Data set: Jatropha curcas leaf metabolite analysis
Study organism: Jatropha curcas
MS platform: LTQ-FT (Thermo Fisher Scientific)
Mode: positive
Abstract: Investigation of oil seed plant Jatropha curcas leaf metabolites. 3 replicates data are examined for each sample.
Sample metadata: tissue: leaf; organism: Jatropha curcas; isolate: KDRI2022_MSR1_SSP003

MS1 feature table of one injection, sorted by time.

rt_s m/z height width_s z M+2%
332 206.883 1.2e4 6 - -
332 374.799 1.1e4 8 - -
332 729.675 1.1e4 7 - -
332 614.716 9.5e3 10 - -
332 1082.542 9.5e3 8 - -
332 778.601 9.0e3 6 - -
332 778.628 8.4e3 6 - -
332 830.610 8.0e3 8 - -
332 542.712 7.9e3 6 - -
332 814.637 6.6e3 8 - -
332 736.661 6.2e3 8 - -
332 336.844 6.2e3 14 - -
332 780.600 5.8e3 6 - -
332 698.677 5.8e3 10 - -
332 645.712 5.2e3 7 - -
332 862.556 5.2e3 6 - -
332 696.646 5.1e3 6 - -
332 612.692 4.9e3 7 - -
332 569.827 4.7e3 20 2 -
332 510.793 4.7e3 8 - -
332 930.568 4.5e3 6 - -
332 848.580 4.4e3 8 - -
332 780.627 4.1e3 5 - -
332 273.131 3.7e3 15 - -
332 342.858 3.3e3 10 - -
332 273.134 2.6e3 10 - -
333 1139.619 7.2e3 20 1 39
335 829.394 7.6e3 24 1 -
335 309.991 4.2e3 10 - -
335 848.372 3.8e3 12 - -
335 429.241 3.2e3 21 - -
337 308.001 1.8e4 10 - -
337 377.042 1.1e4 10 - -
337 342.106 8.6e3 5 - -
339 304.144 1.0e4 8 - -
339 304.148 9.0e3 8 - -
339 304.641 4.4e3 7 - -
339 266.232 3.5e3 7 - -
340 379.039 9.8e3 8 - -
340 236.184 7.3e3 20 - -
340 829.896 6.8e3 24 - -
340 507.310 5.3e3 15 - -
342 469.354 5.5e3 10 - -
342 335.074 5.3e3 5 - -
342 320.975 3.6e3 7 - -
342 380.028 3.6e3 18 - -
342 294.264 3.5e3 7 - -
342 405.208 3.4e3 15 - -
342 382.029 2.7e3 27 - -
344 235.177 2.1e4 27 - -
344 271.183 6.0e3 17 - -
344 309.004 4.2e3 25 - -
344 311.001 3.6e3 13 - -
344 357.056 3.4e3 7 - -
345 249.206 1.3e4 18 - -
345 266.233 7.4e3 10 - -
345 261.037 6.3e3 8 - -
345 540.612 6.1e3 10 - -
345 309.991 5.6e3 28 - -
345 553.261 5.5e3 17 3 -
345 278.064 5.2e3 8 - -
345 386.016 4.7e3 7 - -
345 631.263 3.6e3 14 - -
345 559.014 3.4e3 9 - -
345 869.313 3.1e3 10 - -
345 271.186 3.1e3 12 - -
347 365.106 1.6e4 7 - -
347 311.995 9.8e3 8 - -
347 283.019 9.5e3 10 - -
347 360.150 8.3e3 5 - -
347 479.048 7.0e3 7 - -
347 306.050 5.5e3 15 - -
347 304.634 4.7e3 20 2 -
347 543.049 4.1e3 8 - -
347 505.361 4.0e3 7 - -
347 536.183 3.2e3 7 - -
347 1124.648 2.9e3 17 - -
347 810.439 2.7e3 42 - -
347 607.241 2.6e3 26 - -
349 584.089 1.0e4 12 - -
349 304.641 6.2e3 20 - -
349 290.075 5.0e3 5 - -
349 539.586 3.3e3 13 - -
349 497.047 3.2e3 7 - -
350 359.755 3.6e3 26 - -
352 589.045 1.5e4 12 - -
352 610.275 7.5e3 46 - -
352 665.039 4.1e3 7 - -
352 589.021 2.7e3 10 - -
354 497.058 1.5e4 8 - -
354 311.995 8.5e3 9 - -
354 700.100 8.3e3 5 - -
354 383.116 5.9e3 8 - -
354 381.035 4.4e3 22 - -
354 707.258 4.1e3 7 - -
354 404.027 3.6e3 7 - -
355 450.032 6.7e3 7 - -
355 532.119 4.8e3 7 - -
355 352.055 2.9e3 7 - -
357 365.004 3.0e3 11 - -
361 667.240 3.9e3 7 - -
361 323.012 2.8e3 13 - -
362 379.085 3.1e3 9 - -
364 546.135 9.4e3 7 - -
364 445.087 9.1e3 11 - -
364 380.106 8.9e3 9 - -
364 490.177 6.4e3 11 - -
364 366.071 4.7e3 7 - -
364 615.122 3.6e3 15 - -
364 355.019 3.6e3 16 - -
366 365.106 1.1e4 9 - -
366 455.116 8.0e3 10 - -
366 439.149 6.6e3 9 - -
366 290.076 6.3e3 7 - -
366 328.124 5.1e3 7 - -
366 504.041 4.9e3 7 - -
366 434.193 4.4e3 7 - -
366 624.142 3.8e3 15 - -
366 219.573 3.0e3 7 - -
368 439.138 2.0e4 10 - -
368 366.139 1.3e4 5 - -
368 350.040 1.2e4 20 - -
368 434.174 1.0e4 12 - -
368 343.124 9.0e3 10 - -
368 470.139 8.6e3 15 - -
368 545.103 8.0e3 9 - -
368 219.571 7.3e3 9 - -
368 219.568 6.2e3 10 - -
368 414.045 5.3e3 10 - -
368 417.149 5.1e3 9 - -
368 447.008 5.1e3 9 - -
368 558.985 4.3e3 13 - -
368 372.119 3.5e3 12 - -
370 383.116 1.7e4 12 - -
370 382.029 3.7e3 14 - -
370 350.031 3.0e3 17 - -
371 204.086 3.2e3 7 - -
371 366.130 2.9e3 10 - -
371 350.036 2.8e3 19 - -
373 203.053 1.3e4 11 - -
373 366.140 1.3e4 5 - -
373 244.079 1.1e4 17 - -
373 378.161 6.3e3 12 - -
373 405.098 5.7e3 7 - -
373 380.098 3.9e3 15 - -
373 470.641 3.6e3 11 - -
373 244.075 3.5e3 15 - -
373 625.266 3.1e3 18 - -
373 821.364 2.8e3 16 - -
373 377.000 2.7e3 17 - -
375 625.276 1.8e4 30 - -
375 669.140 1.4e4 17 - -
375 489.060 1.1e4 15 1 -
375 445.087 7.4e3 7 - -
375 290.070 7.1e3 10 - -
375 383.106 6.1e3 10 - -
375 203.051 4.9e3 11 - -
375 304.634 4.9e3 31 - -
375 811.903 4.2e3 8 - -
375 233.063 4.1e3 15 - -
375 405.458 4.0e3 11 - -
375 557.064 3.9e3 15 - -
375 539.548 3.7e3 8 - -
375 821.392 2.9e3 24 - -
375 497.048 2.9e3 13 - -
376 325.106 1.3e4 10 - -
376 473.099 7.4e3 13 - -
376 326.116 5.1e3 6 - -
376 444.079 4.5e3 8 - -
376 414.045 4.2e3 8 - -
376 311.988 3.9e3 13 - -
378 379.039 1.6e4 34 - -
378 565.129 1.3e4 8 - -
378 601.054 1.1e4 6 - -
378 309.991 9.1e3 302 - -
378 821.407 9.0e3 29 2 -
378 204.087 7.6e3 16 - -
378 608.268 7.5e3 33 - -
378 540.947 5.9e3 17 - -
378 721.260 5.7e3 11 - -
378 489.085 5.5e3 19 - -
378 420.990 5.5e3 11 - -
378 203.050 5.2e3 10 - -
378 383.121 3.2e3 13 - -
378 204.083 3.0e3 13 - -
378 315.030 2.9e3 13 - -
379 610.275 9.1e3 31 - -
379 305.142 5.2e3 22 - -
379 626.279 4.9e3 22 - -
379 405.208 3.5e3 19 - -
381 277.089 1.2e4 5 - -
381 527.140 1.1e4 11 - -
381 527.151 9.9e3 14 - -
381 469.354 6.1e3 10 - -
381 304.634 6.0e3 8 - -
381 553.262 4.1e3 15 - -
383 869.276 1.6e4 10 - -
383 271.188 1.3e4 20 - -
383 813.140 1.1e4 17 - -
383 277.084 7.4e3 15 - -
